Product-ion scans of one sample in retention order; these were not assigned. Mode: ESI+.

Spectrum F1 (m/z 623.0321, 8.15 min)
mz 331.9435, ab 8; mz 393.9637, ab 18;
mz 413.9703, ab 10; mz 415.9666, ab 11;
mz 455.9823, ab 15; mz 475.9888, ab 16;
mz 477.9853, ab 27; mz 540.0037, ab 76;
mz 558.0147, ab 25; mz 623.0322, ab 100

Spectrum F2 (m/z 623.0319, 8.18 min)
mz 393.9629, ab 19; mz 413.9695, ab 14;
mz 415.9653, ab 11; mz 455.9822, ab 17;
mz 475.9890, ab 19; mz 477.9848, ab 38;
mz 540.0041, ab 85; mz 541.0078, ab 11;
mz 558.0146, ab 25; mz 623.0313, ab 100

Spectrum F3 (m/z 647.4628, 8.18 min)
mz 264.2545, ab 7; mz 327.2215, ab 5;
mz 375.2025, ab 4; mz 502.4960, ab 5;
mz 503.4918, ab 4; mz 520.5120, ab 6;
mz 521.5107, ab 3; mz 644.4374, ab 18;
mz 645.4406, ab 17; mz 647.4641, ab 100

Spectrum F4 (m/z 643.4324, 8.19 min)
mz 264.2544, ab 10; mz 339.1815, ab 7;
mz 355.1788, ab 25; mz 356.1801, ab 10;
mz 357.1850, ab 7; mz 502.4911, ab 15;
mz 518.4838, ab 10; mz 520.5095, ab 16;
mz 641.4179, ab 100; mz 643.4357, ab 59

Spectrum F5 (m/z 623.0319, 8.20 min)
mz 393.9634, ab 18; mz 413.9694, ab 13;
mz 415.9656, ab 12; mz 455.9828, ab 16;
mz 475.9901, ab 19; mz 477.9857, ab 33;
mz 540.0037, ab 91; mz 541.0067, ab 11;
mz 558.0150, ab 29; mz 623.0319, ab 100

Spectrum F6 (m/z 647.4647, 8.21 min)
mz 264.2523, ab 5; mz 327.2203, ab 3;
mz 328.2255, ab 2; mz 502.4924, ab 4;
mz 520.5023, ab 4; mz 522.5172, ab 2;
mz 589.4224, ab 3; mz 644.4367, ab 7;
mz 645.4506, ab 16; mz 647.4642, ab 100

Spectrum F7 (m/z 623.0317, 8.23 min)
mz 331.9438, ab 10; mz 393.9631, ab 20;
mz 413.9693, ab 13; mz 415.9650, ab 12;
mz 455.9821, ab 15; mz 475.9888, ab 19;
mz 477.9846, ab 32; mz 540.0037, ab 87;
mz 558.0154, ab 26; mz 623.0314, ab 100

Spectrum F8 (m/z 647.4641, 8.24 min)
mz 184.8652, ab 4; mz 264.2518, ab 7;
mz 359.2104, ab 5; mz 361.2266, ab 4;
mz 502.4904, ab 7; mz 520.4970, ab 4;
mz 522.5262, ab 6; mz 644.4338, ab 13;
mz 645.4488, ab 29; mz 647.4651, ab 100

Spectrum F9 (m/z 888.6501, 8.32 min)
mz 104.0764, ab 45; mz 105.0790, ab 5;
mz 184.0522, ab 20; mz 482.3564, ab 22;
mz 483.3681, ab 8; mz 510.3897, ab 24;
mz 511.3929, ab 13; mz 572.3477, ab 5;
mz 870.6518, ab 10; mz 888.6495, ab 100

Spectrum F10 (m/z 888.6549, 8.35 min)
mz 104.0763, ab 30; mz 184.0518, ab 25;
mz 482.3549, ab 19; mz 483.3590, ab 11;
mz 510.3866, ab 28; mz 511.3912, ab 9;
mz 520.5050, ab 7; mz 870.6439, ab 8;
mz 871.6559, ab 8; mz 888.6508, ab 100

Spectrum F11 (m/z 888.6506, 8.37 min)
mz 104.0767, ab 46; mz 184.0526, ab 26;
mz 482.3524, ab 29; mz 483.3545, ab 7;
mz 510.3926, ab 33; mz 511.3962, ab 9;
mz 544.3166, ab 9; mz 702.6072, ab 4;
mz 870.6354, ab 8; mz 888.6503, ab 100

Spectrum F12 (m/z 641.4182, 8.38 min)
mz 171.0953, ab 10; mz 251.1090, ab 28;
mz 264.2550, ab 13; mz 327.2206, ab 17;
mz 355.1813, ab 57; mz 356.1839, ab 15;
mz 361.1503, ab 11; mz 500.4825, ab 18;
mz 639.4022, ab 41; mz 641.4194, ab 100

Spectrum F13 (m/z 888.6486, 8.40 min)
mz 104.0763, ab 31; mz 184.0519, ab 17;
mz 482.3545, ab 32; mz 510.3903, ab 30;
mz 511.3871, ab 12; mz 544.3151, ab 6;
mz 701.6064, ab 6; mz 870.6365, ab 7;
mz 871.6429, ab 6; mz 888.6511, ab 100

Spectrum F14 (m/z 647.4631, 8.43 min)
mz 251.1097, ab 20; mz 252.1126, ab 3;
mz 264.2543, ab 4; mz 333.1571, ab 4;
mz 502.4943, ab 5; mz 520.5089, ab 4;
mz 522.5183, ab 4; mz 644.4412, ab 5;
mz 645.4415, ab 23; mz 647.4660, ab 100

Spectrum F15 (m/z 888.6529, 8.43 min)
mz 104.0763, ab 49; mz 184.0526, ab 24;
mz 464.3409, ab 6; mz 482.3562, ab 33;
mz 492.3777, ab 5; mz 510.3935, ab 35;
mz 511.3960, ab 9; mz 701.6139, ab 6;
mz 870.6353, ab 9; mz 888.6518, ab 100

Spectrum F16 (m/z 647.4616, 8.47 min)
mz 251.1103, ab 42; mz 252.1163, ab 8;
mz 264.2506, ab 7; mz 333.1589, ab 11;
mz 359.2086, ab 7; mz 502.4904, ab 14;
mz 520.5052, ab 9; mz 644.4275, ab 15;
mz 645.4446, ab 64; mz 647.4640, ab 100

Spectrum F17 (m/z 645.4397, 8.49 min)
mz 251.1100, ab 55; mz 264.2538, ab 25;
mz 333.1585, ab 33; mz 502.5014, ab 38;
mz 518.4933, ab 26; mz 520.5074, ab 50;
mz 522.5179, ab 18; mz 642.4274, ab 22;
mz 643.4326, ab 94; mz 645.4483, ab 100

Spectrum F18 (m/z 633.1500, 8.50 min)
mz 109.0668, ab 3; mz 171.0935, ab 3;
mz 257.1388, ab 2; mz 355.0615, ab 4;
mz 357.0671, ab 4; mz 375.2027, ab 3;
mz 629.4599, ab 4; mz 630.4470, ab 13;
mz 631.4518, ab 11; mz 633.1501, ab 100

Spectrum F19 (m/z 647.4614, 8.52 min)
mz 184.8662, ab 8; mz 251.1105, ab 7;
mz 264.2537, ab 11; mz 359.2093, ab 11;
mz 502.4950, ab 11; mz 520.5092, ab 13;
mz 522.5130, ab 12; mz 644.4368, ab 18;
mz 645.4413, ab 32; mz 647.4627, ab 100

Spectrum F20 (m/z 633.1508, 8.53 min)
mz 184.8658, ab 1; mz 223.0458, ab 1;
mz 225.0417, ab 2; mz 285.9939, ab 1;
mz 301.0441, ab 1; mz 327.2192, ab 1;
mz 357.0544, ab 2; mz 630.4262, ab 1;
mz 631.4556, ab 3; mz 633.1500, ab 100

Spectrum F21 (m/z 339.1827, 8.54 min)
mz 102.0604, ab 14; mz 153.0267, ab 3;
mz 159.0900, ab 4; mz 184.8706, ab 5;
mz 256.2482, ab 100; mz 257.2527, ab 29;
mz 296.3185, ab 4; mz 297.3322, ab 5

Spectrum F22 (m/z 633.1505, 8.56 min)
mz 123.0511, ab 3; mz 157.0822, ab 4;
mz 184.8732, ab 5; mz 321.1617, ab 4;
mz 357.1891, ab 3; mz 375.2036, ab 4;
mz 629.4416, ab 5; mz 630.4449, ab 10;
mz 631.4549, ab 22; mz 633.1511, ab 100

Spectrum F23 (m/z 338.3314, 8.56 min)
mz 64.9408, ab 4; mz 88.0423, ab 4;
mz 102.0587, ab 4; mz 256.2476, ab 100;
mz 257.2521, ab 11; mz 338.3319, ab 25

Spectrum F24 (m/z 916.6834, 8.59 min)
mz 104.0770, ab 47; mz 105.0805, ab 6;
mz 184.0521, ab 24; mz 510.3893, ab 75;
mz 511.3887, ab 18; mz 548.5302, ab 10;
mz 572.3438, ab 12; mz 898.6727, ab 9;
mz 899.6625, ab 10; mz 916.6828, ab 100

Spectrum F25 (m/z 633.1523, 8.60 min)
mz 132.9586, ab 7; mz 149.0700, ab 7;
mz 269.2125, ab 7; mz 346.7777, ab 11;
mz 433.2279, ab 9; mz 584.3884, ab 8;
mz 629.4390, ab 10; mz 630.4513, ab 15;
mz 631.4698, ab 26; mz 633.1464, ab 100

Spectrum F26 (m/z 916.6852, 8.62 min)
mz 104.0764, ab 54; mz 105.0801, ab 10;
mz 184.0513, ab 26; mz 510.3883, ab 60;
mz 511.3860, ab 10; mz 548.5336, ab 6;
mz 572.3506, ab 6; mz 898.6714, ab 13;
mz 914.6530, ab 7; mz 916.6807, ab 100

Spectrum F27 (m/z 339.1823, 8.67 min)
mz 119.0552, ab 32; mz 121.0714, ab 28;
mz 133.0741, ab 26; mz 134.0704, ab 93;
mz 184.8682, ab 87; mz 229.1074, ab 28;
mz 256.2491, ab 37; mz 266.1736, ab 36;
mz 267.1805, ab 100

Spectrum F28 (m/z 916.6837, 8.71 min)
mz 104.0766, ab 36; mz 184.0529, ab 18;
mz 184.8663, ab 7; mz 510.3907, ab 48;
mz 511.3898, ab 20; mz 548.5468, ab 6;
mz 898.6762, ab 15; mz 913.6199, ab 6;
mz 914.6815, ab 7; mz 916.6785, ab 100

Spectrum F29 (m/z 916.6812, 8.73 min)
mz 104.0752, ab 38; mz 184.0526, ab 27;
mz 184.8665, ab 7; mz 413.2612, ab 9;
mz 446.7219, ab 6; mz 510.3899, ab 55;
mz 511.3939, ab 18; mz 548.5361, ab 9;
mz 898.6710, ab 9; mz 916.6841, ab 100

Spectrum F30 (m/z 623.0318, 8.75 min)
mz 331.9435, ab 9; mz 393.9641, ab 16;
mz 413.9708, ab 11; mz 415.9659, ab 12;
mz 455.9834, ab 15; mz 475.9887, ab 16;
mz 477.9851, ab 32; mz 540.0043, ab 80;
mz 558.0143, ab 24; mz 623.0325, ab 100

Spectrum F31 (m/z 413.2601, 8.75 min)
mz 151.0925, ab 2; mz 170.9832, ab 11;
mz 188.9943, ab 16; mz 301.1291, ab 58;
mz 302.1308, ab 10; mz 303.1373, ab 2;
mz 413.2588, ab 100

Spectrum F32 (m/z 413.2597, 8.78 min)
mz 119.0549, ab 2; mz 123.0512, ab 2;
mz 170.9844, ab 10; mz 184.8671, ab 3;
mz 188.9942, ab 21; mz 190.0003, ab 2;
mz 193.0988, ab 2; mz 301.1283, ab 55;
mz 302.1357, ab 6; mz 413.2597, ab 100

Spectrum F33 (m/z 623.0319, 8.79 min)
mz 393.9627, ab 15; mz 413.9699, ab 10;
mz 415.9669, ab 10; mz 455.9828, ab 13;
mz 475.9882, ab 14; mz 477.9851, ab 30;
mz 540.0034, ab 73; mz 541.0079, ab 8;
mz 558.0156, ab 26; mz 623.0320, ab 100

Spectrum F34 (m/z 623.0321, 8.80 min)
mz 331.9435, ab 10; mz 393.9627, ab 24;
mz 413.9702, ab 12; mz 415.9662, ab 12;
mz 455.9830, ab 17; mz 475.9898, ab 21;
mz 477.9861, ab 36; mz 540.0026, ab 84;
mz 558.0142, ab 30; mz 623.0313, ab 100

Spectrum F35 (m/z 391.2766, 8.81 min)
mz 148.9982, ab 100; mz 150.0014, ab 13;
mz 151.0100, ab 4; mz 167.0122, ab 6;
mz 184.8666, ab 20; mz 189.1047, ab 3;
mz 225.0252, ab 4; mz 258.2540, ab 3;
mz 389.1873, ab 9

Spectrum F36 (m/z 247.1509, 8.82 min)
mz 124.0585, ab 100; mz 130.0487, ab 5;
mz 136.9576, ab 6; mz 148.0613, ab 23;
mz 165.0896, ab 9; mz 212.8617, ab 11;
mz 230.8752, ab 6

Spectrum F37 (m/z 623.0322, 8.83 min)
mz 393.9627, ab 18; mz 413.9691, ab 12;
mz 415.9650, ab 11; mz 455.9824, ab 16;
mz 475.9898, ab 17; mz 477.9847, ab 30;
mz 540.0036, ab 83; mz 541.0048, ab 9;
mz 558.0148, ab 26; mz 623.0316, ab 100

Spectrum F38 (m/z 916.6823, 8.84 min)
mz 104.0755, ab 36; mz 105.0792, ab 8;
mz 184.0526, ab 13; mz 446.7135, ab 8;
mz 492.3837, ab 18; mz 510.3886, ab 51;
mz 511.3944, ab 22; mz 548.5366, ab 14;
mz 899.6650, ab 8; mz 916.6808, ab 100

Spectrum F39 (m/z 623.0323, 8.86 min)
mz 393.9620, ab 19; mz 413.9698, ab 10;
mz 415.9675, ab 10; mz 455.9839, ab 17;
mz 475.9889, ab 18; mz 477.9853, ab 33;
mz 540.0045, ab 84; mz 541.0063, ab 10;
mz 558.0149, ab 28; mz 623.0314, ab 100

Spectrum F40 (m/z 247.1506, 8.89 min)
mz 99.0119, ab 5; mz 107.0307, ab 4;
mz 109.0734, ab 4; mz 117.9308, ab 4;
mz 124.0589, ab 100; mz 125.0612, ab 5;
mz 135.9436, ab 5; mz 148.0614, ab 15;
mz 165.0878, ab 11; mz 245.1445, ab 6

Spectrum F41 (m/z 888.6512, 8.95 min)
mz 104.0768, ab 42; mz 184.0540, ab 23;
mz 284.1611, ab 6; mz 446.7055, ab 7;
mz 482.3543, ab 24; mz 483.3608, ab 7;
mz 510.3918, ab 16; mz 511.3974, ab 8;
mz 870.6423, ab 8; mz 888.6504, ab 100

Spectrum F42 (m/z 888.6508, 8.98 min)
mz 104.0759, ab 64; mz 184.0522, ab 37;
mz 284.1613, ab 7; mz 482.3562, ab 20;
mz 483.3639, ab 12; mz 510.3892, ab 19;
mz 511.3881, ab 12; mz 572.3461, ab 7;
mz 870.6463, ab 18; mz 888.6528, ab 100

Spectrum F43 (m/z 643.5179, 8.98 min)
mz 262.2385, ab 30; mz 263.2411, ab 10;
mz 280.2533, ab 14; mz 500.4799, ab 46;
mz 501.4800, ab 19; mz 502.4877, ab 9;
mz 518.4902, ab 100; mz 519.4936, ab 33;
mz 520.4994, ab 14; mz 641.4161, ab 23

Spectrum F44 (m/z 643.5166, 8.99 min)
mz 262.2388, ab 99; mz 280.2520, ab 33;
mz 355.1820, ab 13; mz 500.4808, ab 94;
mz 501.4824, ab 44; mz 502.4889, ab 12;
mz 518.4902, ab 100; mz 519.4957, ab 30;
mz 520.5068, ab 11; mz 641.4204, ab 32

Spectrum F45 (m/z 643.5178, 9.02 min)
mz 256.2484, ab 7; mz 262.2387, ab 61;
mz 263.2418, ab 18; mz 280.2509, ab 23;
mz 500.4803, ab 85; mz 501.4839, ab 34;
mz 518.4913, ab 100; mz 519.4927, ab 36;
mz 520.5016, ab 16; mz 641.4123, ab 15

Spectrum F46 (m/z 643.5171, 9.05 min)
mz 200.9329, ab 7; mz 262.2378, ab 61;
mz 263.2402, ab 26; mz 264.2538, ab 13;
mz 280.2486, ab 28; mz 500.4791, ab 100;
mz 501.4821, ab 39; mz 518.4905, ab 93;
mz 519.4956, ab 34; mz 520.5077, ab 10

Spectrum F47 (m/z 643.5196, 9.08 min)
mz 262.2377, ab 82; mz 263.2390, ab 14;
mz 280.2495, ab 25; mz 341.1938, ab 9;
mz 500.4795, ab 98; mz 501.4817, ab 32;
mz 518.4897, ab 100; mz 519.4940, ab 43;
mz 520.5026, ab 23; mz 625.5118, ab 8

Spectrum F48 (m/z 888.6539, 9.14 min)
mz 99.0852, ab 10; mz 104.0763, ab 50;
mz 184.0539, ab 26; mz 284.1639, ab 9;
mz 284.8049, ab 11; mz 482.3550, ab 24;
mz 510.3903, ab 44; mz 701.6028, ab 11;
mz 870.6417, ab 14; mz 888.6512, ab 100

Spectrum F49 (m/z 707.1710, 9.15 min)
mz 184.8694, ab 2; mz 223.0473, ab 2;
mz 225.0443, ab 1; mz 284.9943, ab 1;
mz 356.0602, ab 2; mz 357.0601, ab 5;
mz 361.0171, ab 1; mz 705.4784, ab 2;
mz 705.5264, ab 1; mz 707.1714, ab 100

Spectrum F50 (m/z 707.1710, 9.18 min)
mz 184.8652, ab 7; mz 224.0436, ab 4;
mz 284.7974, ab 9; mz 285.8011, ab 5;
mz 346.7751, ab 4; mz 369.7799, ab 4;
mz 375.2088, ab 4; mz 705.4763, ab 5;
mz 705.5106, ab 6; mz 707.1727, ab 100

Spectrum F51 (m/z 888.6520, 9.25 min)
mz 104.0765, ab 32; mz 184.0541, ab 15;
mz 284.8007, ab 10; mz 482.3562, ab 29;
mz 510.3928, ab 26; mz 511.3896, ab 8;
mz 572.3509, ab 8; mz 701.6093, ab 8;
mz 870.6409, ab 17; mz 888.6515, ab 100

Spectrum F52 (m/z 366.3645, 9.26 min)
mz 116.0766, ab 3; mz 184.8692, ab 6;
mz 284.2815, ab 100; mz 285.2859, ab 20;
mz 366.3637, ab 18

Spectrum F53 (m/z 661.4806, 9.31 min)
mz 158.9407, ab 15; mz 162.8820, ab 7;
mz 184.8676, ab 13; mz 284.7952, ab 9;
mz 346.7760, ab 14; mz 558.4824, ab 14;
mz 595.4276, ab 7; mz 658.4606, ab 8;
mz 659.4708, ab 29; mz 661.4763, ab 100

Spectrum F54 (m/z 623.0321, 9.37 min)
mz 393.9638, ab 19; mz 413.9714, ab 12;
mz 415.9664, ab 11; mz 455.9838, ab 14;
mz 475.9902, ab 18; mz 477.9846, ab 31;
mz 540.0039, ab 84; mz 541.0087, ab 10;
mz 558.0159, ab 24; mz 623.0327, ab 100

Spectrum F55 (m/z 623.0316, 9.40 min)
mz 331.9425, ab 11; mz 393.9610, ab 18;
mz 413.9703, ab 12; mz 415.9653, ab 14;
mz 455.9833, ab 17; mz 475.9893, ab 17;
mz 477.9845, ab 31; mz 540.0037, ab 86;
mz 558.0151, ab 29; mz 623.0314, ab 100

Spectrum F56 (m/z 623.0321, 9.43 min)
mz 331.9441, ab 9; mz 393.9624, ab 21;
mz 413.9696, ab 13; mz 415.9668, ab 11;
mz 455.9813, ab 15; mz 475.9893, ab 18;
mz 477.9851, ab 37; mz 540.0040, ab 85;
mz 558.0153, ab 27; mz 623.0320, ab 100

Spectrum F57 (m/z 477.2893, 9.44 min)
mz 147.0931, ab 5; mz 184.8656, ab 8;
mz 253.0276, ab 100; mz 254.0289, ab 12;
mz 271.0377, ab 6; mz 284.7998, ab 5;
mz 309.0923, ab 52; mz 310.0945, ab 8;
mz 365.1598, ab 28; mz 366.1635, ab 10

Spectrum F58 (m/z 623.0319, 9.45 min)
mz 331.9448, ab 11; mz 393.9631, ab 21;
mz 413.9699, ab 13; mz 415.9637, ab 11;
mz 455.9822, ab 16; mz 475.9892, ab 18;
mz 477.9849, ab 31; mz 540.0043, ab 86;
mz 558.0143, ab 28; mz 623.0321, ab 100

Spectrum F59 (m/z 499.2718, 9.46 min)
mz 90.9386, ab 5; mz 151.0892, ab 5;
mz 184.8685, ab 22; mz 195.0430, ab 5;
mz 252.8696, ab 5; mz 282.8010, ab 5;
mz 284.8005, ab 19; mz 346.7791, ab 9;
mz 497.2862, ab 8; mz 499.2698, ab 100

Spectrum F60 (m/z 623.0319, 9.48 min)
mz 393.9639, ab 20; mz 413.9703, ab 14;
mz 415.9663, ab 13; mz 455.9820, ab 18;
mz 475.9902, ab 20; mz 477.9850, ab 32;
mz 540.0038, ab 88; mz 541.0079, ab 11;
mz 558.0155, ab 32; mz 623.0317, ab 100

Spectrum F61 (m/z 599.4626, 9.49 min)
mz 177.0674, ab 15; mz 184.8661, ab 6;
mz 193.1004, ab 6; mz 325.2012, ab 6;
mz 337.2258, ab 3; mz 341.1992, ab 15;
mz 343.2157, ab 100; mz 344.2183, ab 28;
mz 597.4470, ab 55; mz 599.4593, ab 33

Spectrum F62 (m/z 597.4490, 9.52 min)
mz 184.8690, ab 5; mz 226.9341, ab 4;
mz 284.8039, ab 3; mz 313.2029, ab 5;
mz 339.1796, ab 3; mz 341.1989, ab 7;
mz 343.2144, ab 19; mz 344.2180, ab 3;
mz 595.4323, ab 6; mz 597.4475, ab 100

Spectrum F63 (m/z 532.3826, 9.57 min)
mz 158.9401, ab 7; mz 184.8671, ab 6;
mz 226.0910, ab 100; mz 227.0947, ab 20;
mz 228.1031, ab 4; mz 242.1236, ab 23;
mz 243.1238, ab 5; mz 386.2451, ab 24;
mz 387.2512, ab 5; mz 532.3860, ab 4

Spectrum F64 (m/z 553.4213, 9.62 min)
mz 159.0931, ab 5; mz 184.8690, ab 5;
mz 239.2233, ab 4; mz 301.2040, ab 6;
mz 307.1882, ab 10; mz 325.2026, ab 100;
mz 326.2074, ab 24; mz 550.6265, ab 37;
mz 551.6320, ab 18; mz 553.4206, ab 27

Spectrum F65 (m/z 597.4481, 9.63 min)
mz 184.8693, ab 2; mz 226.9332, ab 2;
mz 247.1099, ab 1; mz 341.2000, ab 8;
mz 342.2029, ab 2; mz 343.1743, ab 2;
mz 343.2129, ab 5; mz 344.2183, ab 2;
mz 595.4335, ab 6; mz 597.4494, ab 100

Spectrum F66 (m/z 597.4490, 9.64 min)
mz 82.9116, ab 1; mz 311.2893, ab 1;
mz 341.1991, ab 7; mz 342.2069, ab 1;
mz 343.2103, ab 3; mz 345.2292, ab 1;
mz 594.4139, ab 1; mz 595.3207, ab 1;
mz 595.4307, ab 3; mz 597.4485, ab 100

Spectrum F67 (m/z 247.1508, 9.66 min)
mz 107.0303, ab 22; mz 124.0589, ab 100;
mz 125.0632, ab 7; mz 135.9429, ab 5;
mz 145.9391, ab 5; mz 148.0599, ab 19;
mz 165.0943, ab 8

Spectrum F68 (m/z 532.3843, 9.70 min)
mz 158.9411, ab 4; mz 184.8734, ab 6;
mz 226.0913, ab 100; mz 227.0918, ab 18;
mz 228.1090, ab 7; mz 242.1241, ab 38;
mz 243.1255, ab 7; mz 386.2474, ab 36;
mz 387.2473, ab 8; mz 529.4517, ab 8

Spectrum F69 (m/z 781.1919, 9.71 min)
mz 284.8017, ab 3; mz 284.9941, ab 3;
mz 299.0559, ab 3; mz 301.0473, ab 3;
mz 355.0584, ab 4; mz 356.0648, ab 4;
mz 357.0601, ab 3; mz 359.0204, ab 2;
mz 431.0840, ab 2; mz 781.1924, ab 100

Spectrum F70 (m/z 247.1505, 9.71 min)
mz 107.0304, ab 12; mz 118.9359, ab 5;
mz 124.0589, ab 100; mz 125.0593, ab 9;
mz 148.0616, ab 26; mz 149.0710, ab 4;
mz 165.0924, ab 7

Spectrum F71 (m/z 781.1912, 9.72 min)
mz 225.0425, ab 6; mz 284.8022, ab 4;
mz 284.9962, ab 4; mz 299.0496, ab 3;
mz 355.0545, ab 3; mz 356.0646, ab 4;
mz 357.0589, ab 5; mz 361.0147, ab 6;
mz 373.0852, ab 3; mz 781.1933, ab 100

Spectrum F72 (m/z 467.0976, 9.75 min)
mz 160.9915, ab 1; mz 162.8827, ab 1;
mz 184.8659, ab 6; mz 190.8837, ab 1;
mz 193.0594, ab 1; mz 211.0780, ab 1;
mz 295.1327, ab 1; mz 361.0174, ab 2;
mz 465.2282, ab 3; mz 467.0975, ab 100

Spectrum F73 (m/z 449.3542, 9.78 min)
mz 80.9141, ab 7; mz 97.0704, ab 3;
mz 182.8726, ab 3; mz 184.8677, ab 14;
mz 187.0150, ab 3; mz 231.1984, ab 4;
mz 337.2249, ab 6; mz 447.2230, ab 4;
mz 447.2940, ab 6; mz 449.3532, ab 100

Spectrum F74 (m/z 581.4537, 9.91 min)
mz 107.0536, ab 11; mz 119.0572, ab 10;
mz 133.0735, ab 9; mz 159.0913, ab 8;
mz 175.1257, ab 9; mz 211.1311, ab 8;
mz 267.1963, ab 13; mz 325.2024, ab 100;
mz 326.2076, ab 19; mz 581.4528, ab 43

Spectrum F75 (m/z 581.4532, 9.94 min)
mz 105.0385, ab 11; mz 119.0558, ab 11;
mz 123.0529, ab 10; mz 184.8680, ab 10;
mz 282.2610, ab 14; mz 325.2037, ab 100;
mz 326.2080, ab 14; mz 579.4397, ab 12;
mz 579.4868, ab 11; mz 581.4529, ab 76

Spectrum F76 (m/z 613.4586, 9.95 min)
mz 90.9438, ab 3; mz 325.2017, ab 26;
mz 326.2075, ab 7; mz 327.2188, ab 27;
mz 328.2198, ab 5; mz 357.1945, ab 5;
mz 357.2301, ab 4; mz 557.3824, ab 3;
mz 611.4366, ab 7; mz 613.4576, ab 100

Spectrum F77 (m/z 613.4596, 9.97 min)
mz 309.2037, ab 2; mz 325.2033, ab 34;
mz 326.2049, ab 6; mz 327.2181, ab 32;
mz 328.2198, ab 7; mz 329.2272, ab 1;
mz 357.1909, ab 1; mz 357.2321, ab 2;
mz 611.4371, ab 5; mz 613.4586, ab 100

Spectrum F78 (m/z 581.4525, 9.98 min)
mz 80.9134, ab 8; mz 119.0570, ab 6;
mz 175.1252, ab 6; mz 267.1938, ab 7;
mz 325.2019, ab 100; mz 326.2034, ab 19;
mz 327.2154, ab 6; mz 579.3531, ab 7;
mz 579.4268, ab 7; mz 581.4527, ab 49

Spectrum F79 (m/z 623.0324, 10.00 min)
mz 393.9630, ab 20; mz 413.9702, ab 10;
mz 415.9648, ab 12; mz 455.9825, ab 20;
mz 475.9895, ab 19; mz 477.9843, ab 36;
mz 540.0035, ab 89; mz 541.0045, ab 10;
mz 558.0153, ab 28; mz 623.0322, ab 100

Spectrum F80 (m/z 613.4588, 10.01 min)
mz 107.9353, ab 11; mz 267.1932, ab 8;
mz 325.2029, ab 16; mz 326.2085, ab 11;
mz 327.2166, ab 16; mz 343.2138, ab 8;
mz 357.1948, ab 17; mz 359.2150, ab 8;
mz 611.4453, ab 10; mz 613.4575, ab 100

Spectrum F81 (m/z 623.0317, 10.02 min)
mz 331.9439, ab 11; mz 393.9637, ab 17;
mz 413.9689, ab 12; mz 415.9653, ab 12;
mz 455.9814, ab 17; mz 475.9904, ab 15;
mz 477.9862, ab 30; mz 540.0036, ab 75;
mz 558.0165, ab 23; mz 623.0322, ab 100

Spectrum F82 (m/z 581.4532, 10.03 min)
mz 80.9140, ab 10; mz 132.9624, ab 7;
mz 151.0909, ab 7; mz 325.2016, ab 96;
mz 326.2091, ab 17; mz 343.2161, ab 6;
mz 353.1619, ab 6; mz 578.5835, ab 6;
mz 579.4406, ab 13; mz 581.4531, ab 100

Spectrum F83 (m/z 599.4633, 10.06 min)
mz 226.9361, ab 3; mz 341.1992, ab 12;
mz 343.2148, ab 100; mz 344.2167, ab 24;
mz 345.2203, ab 3; mz 597.4496, ab 22;
mz 599.4653, ab 62

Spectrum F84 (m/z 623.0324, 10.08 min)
mz 331.9423, ab 10; mz 393.9645, ab 18;
mz 413.9702, ab 11; mz 415.9665, ab 12;
mz 455.9823, ab 17; mz 475.9901, ab 18;
mz 477.9855, ab 29; mz 540.0045, ab 84;
mz 558.0145, ab 27; mz 623.0320, ab 100

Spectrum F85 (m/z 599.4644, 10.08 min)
mz 285.1668, ab 4; mz 341.1937, ab 5;
mz 343.2151, ab 100; mz 344.2180, ab 23;
mz 597.4499, ab 13; mz 599.4647, ab 39

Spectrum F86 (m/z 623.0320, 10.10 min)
mz 393.9637, ab 19; mz 413.9701, ab 13;
mz 415.9675, ab 14; mz 455.9830, ab 16;
mz 475.9908, ab 19; mz 477.9855, ab 37;
mz 540.0039, ab 77; mz 541.0082, ab 9;
mz 558.0156, ab 28; mz 623.0309, ab 100

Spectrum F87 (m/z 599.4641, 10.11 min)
mz 285.1695, ab 10; mz 341.2006, ab 3;
mz 343.2148, ab 100; mz 344.2172, ab 17;
mz 345.2273, ab 9; mz 597.4506, ab 46;
mz 599.4619, ab 23

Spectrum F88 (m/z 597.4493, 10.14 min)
mz 190.8789, ab 1; mz 226.9346, ab 2;
mz 341.1984, ab 7; mz 342.1997, ab 3;
mz 343.2145, ab 9; mz 344.2167, ab 1;
mz 345.2282, ab 2; mz 595.3647, ab 1;
mz 595.4644, ab 3; mz 597.4485, ab 100

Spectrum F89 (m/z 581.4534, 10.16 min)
mz 307.1917, ab 10; mz 325.2031, ab 100;
mz 326.2058, ab 23; mz 581.4520, ab 35

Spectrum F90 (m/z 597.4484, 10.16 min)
mz 184.8685, ab 1; mz 226.9350, ab 1;
mz 341.1977, ab 11; mz 343.2159, ab 11;
mz 344.2159, ab 2; mz 356.3794, ab 3;
mz 539.4410, ab 2; mz 595.3747, ab 3;
mz 595.4452, ab 4; mz 597.4489, ab 100

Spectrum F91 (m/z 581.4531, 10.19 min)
mz 307.1912, ab 8; mz 325.2025, ab 100;
mz 326.2059, ab 25; mz 327.2099, ab 3;
mz 581.4525, ab 36

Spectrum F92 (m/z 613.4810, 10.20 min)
mz 133.0745, ab 4; mz 175.1257, ab 5;
mz 285.2050, ab 3; mz 339.2169, ab 8;
mz 357.2303, ab 100; mz 358.2327, ab 27;
mz 359.2263, ab 4; mz 611.4052, ab 4;
mz 611.4731, ab 4; mz 613.4814, ab 31

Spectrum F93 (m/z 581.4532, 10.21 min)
mz 307.1915, ab 8; mz 325.2026, ab 100;
mz 326.2061, ab 23; mz 581.4520, ab 31

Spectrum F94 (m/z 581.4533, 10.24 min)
mz 307.1910, ab 6; mz 325.2024, ab 100;
mz 326.2067, ab 19; mz 327.2093, ab 5;
mz 581.4532, ab 51

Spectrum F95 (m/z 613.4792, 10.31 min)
mz 209.0608, ab 4; mz 282.2667, ab 7;
mz 339.2225, ab 5; mz 343.2122, ab 24;
mz 355.2151, ab 4; mz 357.2295, ab 100;
mz 358.2349, ab 22; mz 611.3922, ab 4;
mz 611.4665, ab 13; mz 613.4756, ab 27

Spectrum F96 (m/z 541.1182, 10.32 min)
mz 149.0193, ab 3; mz 281.0392, ab 2;
mz 282.0398, ab 2; mz 283.0362, ab 3;
mz 299.0474, ab 4; mz 300.0493, ab 2;
mz 301.0504, ab 6; mz 302.0478, ab 2;
mz 346.9602, ab 2; mz 541.1183, ab 100

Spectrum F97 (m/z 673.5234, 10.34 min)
mz 177.0666, ab 100; mz 178.0690, ab 8;
mz 193.1000, ab 36; mz 265.1612, ab 39;
mz 337.2231, ab 79; mz 339.1841, ab 13;
mz 425.3148, ab 14; mz 497.3777, ab 23;
mz 629.3757, ab 9; mz 671.4858, ab 14

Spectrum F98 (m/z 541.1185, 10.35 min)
mz 73.0118, ab 1; mz 149.0197, ab 2;
mz 151.0143, ab 1; mz 167.0315, ab 1;
mz 283.0346, ab 3; mz 299.0473, ab 4;
mz 300.0492, ab 2; mz 301.0475, ab 6;
mz 302.0468, ab 1; mz 541.1181, ab 100

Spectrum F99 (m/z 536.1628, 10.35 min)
mz 147.0412, ab 18; mz 149.0189, ab 30;
mz 167.0322, ab 25; mz 281.0373, ab 43;
mz 282.2662, ab 20; mz 299.0485, ab 100;
mz 300.0513, ab 22; mz 301.0470, ab 15;
mz 344.9665, ab 22; mz 415.0302, ab 20

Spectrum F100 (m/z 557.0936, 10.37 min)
mz 80.9136, ab 64; mz 90.9437, ab 43;
mz 218.9017, ab 52; mz 226.9332, ab 61;
mz 251.1113, ab 43; mz 254.2330, ab 43;
mz 267.1048, ab 67; mz 284.8001, ab 52;
mz 409.1807, ab 43; mz 555.4317, ab 100

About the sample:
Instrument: maXis
Extract: dichloromethane-methanol (1:1)
Method: C18 reverse phase, ESI positive, maXis
Run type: standard
Data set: Sarcophyton coral samples from Palau
Repository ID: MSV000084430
